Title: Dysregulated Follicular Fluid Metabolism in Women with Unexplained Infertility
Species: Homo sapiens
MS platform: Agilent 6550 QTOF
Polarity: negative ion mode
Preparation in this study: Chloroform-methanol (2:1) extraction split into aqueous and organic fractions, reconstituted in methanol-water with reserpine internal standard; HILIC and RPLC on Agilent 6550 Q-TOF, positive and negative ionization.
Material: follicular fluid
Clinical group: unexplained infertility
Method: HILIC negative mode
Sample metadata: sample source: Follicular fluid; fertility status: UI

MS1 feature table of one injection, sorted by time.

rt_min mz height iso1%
5.09 728.0305 1.3e3 -
5.09 684.0275 1.2e3 -
5.09 481.3464 1.1e3 -
5.09 674.0255 1.1e3 -
5.09 827.5443 1.0e3 -
5.09 561.0088 9.8e2 -
5.09 547.0053 9.8e2 -
5.09 493.0027 8.8e2 -
5.11 934.0453 1.6e3 -
5.11 932.0420 1.5e3 -
5.11 896.0370 1.5e3 -
5.11 711.0193 1.5e3 -
5.11 507.3633 1.5e3 -
5.11 844.0406 1.5e3 -
5.11 952.0484 1.5e3 -
5.11 830.0381 1.5e3 -
5.11 768.0328 1.5e3 -
5.11 643.0184 1.4e3 62
5.11 686.0246 1.4e3 -
5.11 966.0522 1.4e3 -
5.11 722.0279 1.3e3 -
5.11 726.0286 1.3e3 -
5.11 617.0187 1.3e3 -
5.11 720.0328 1.3e3 -
5.11 599.0088 1.2e3 -
5.11 557.0100 1.1e3 -
5.11 531.0001 1.0e3 -
5.11 495.0082 8.5e2 -
5.12 737.0249 1.7e3 -
5.12 820.0370 1.6e3 -
5.12 940.0494 1.5e3 -
5.12 681.0185 1.5e3 -
5.12 776.0322 1.4e3 -
5.12 740.0292 1.4e3 -
5.12 631.0175 1.4e3 -
5.12 730.0284 1.2e3 -
5.12 607.0134 1.2e3 -
5.12 591.0143 1.2e3 -
5.12 748.5539 1.1e3 -
5.12 672.0278 1.1e3 -
5.12 555.0163 1.0e3 -
5.12 479.0083 9.5e2 -
5.17 763.0329 1.7e3 -
5.17 669.0221 1.7e3 -
5.17 834.0376 1.6e3 -
5.17 858.0385 1.6e3 -
5.17 814.0377 1.6e3 -
5.17 798.0356 1.6e3 -
5.17 786.0347 1.6e3 -
5.17 900.0411 1.5e3 -
5.17 792.0356 1.5e3 -
5.17 836.0408 1.5e3 -
5.17 746.0301 1.5e3 -
5.17 796.0339 1.4e3 -
5.17 710.0290 1.4e3 -
5.17 665.0189 1.4e3 -
5.17 589.0141 1.3e3 -
5.17 704.0278 1.2e3 -
5.17 615.0172 1.2e3 -
5.17 219.0472 1.2e3 -
5.18 721.0216 1.7e3 -
5.18 719.0256 1.7e3 -
5.18 687.0223 1.7e3 -
5.18 749.0288 1.7e3 -
5.18 826.0359 1.7e3 -
5.18 828.0384 1.7e3 -
5.18 888.0409 1.6e3 -
5.18 725.0241 1.6e3 -
5.18 898.0464 1.6e3 -
5.18 790.0343 1.6e3 -
5.18 956.0452 1.6e3 -
5.18 914.0512 1.6e3 -
5.18 846.0406 1.5e3 -
5.18 734.0304 1.4e3 -
5.18 794.0354 1.4e3 -
5.18 567.0162 1.3e3 -
5.18 629.0204 1.2e3 -
5.18 611.0162 1.2e3 -
5.18 696.0259 1.2e3 -
5.18 702.0278 1.1e3 -
5.22 667.0242 1.7e3 -
5.22 709.0232 1.7e3 -
5.22 717.0233 1.7e3 -
5.22 860.0430 1.7e3 -
5.22 621.0198 1.6e3 -
5.22 677.0272 1.5e3 -
5.22 808.0334 1.5e3 -
5.22 657.0190 1.5e3 -
5.22 964.0443 1.5e3 -
5.22 926.0412 1.5e3 -
5.22 912.0474 1.4e3 -
5.22 736.0294 1.3e3 -
5.22 611.0063 1.3e3 -
5.22 593.0141 1.3e3 -
5.22 583.0170 1.1e3 -
5.22 388.1273 1.0e3 -
5.22 630.0226 9.8e2 -
5.22 842.5419 9.1e2 -
5.26 729.0270 1.7e3 -
5.26 635.0170 1.5e3 -
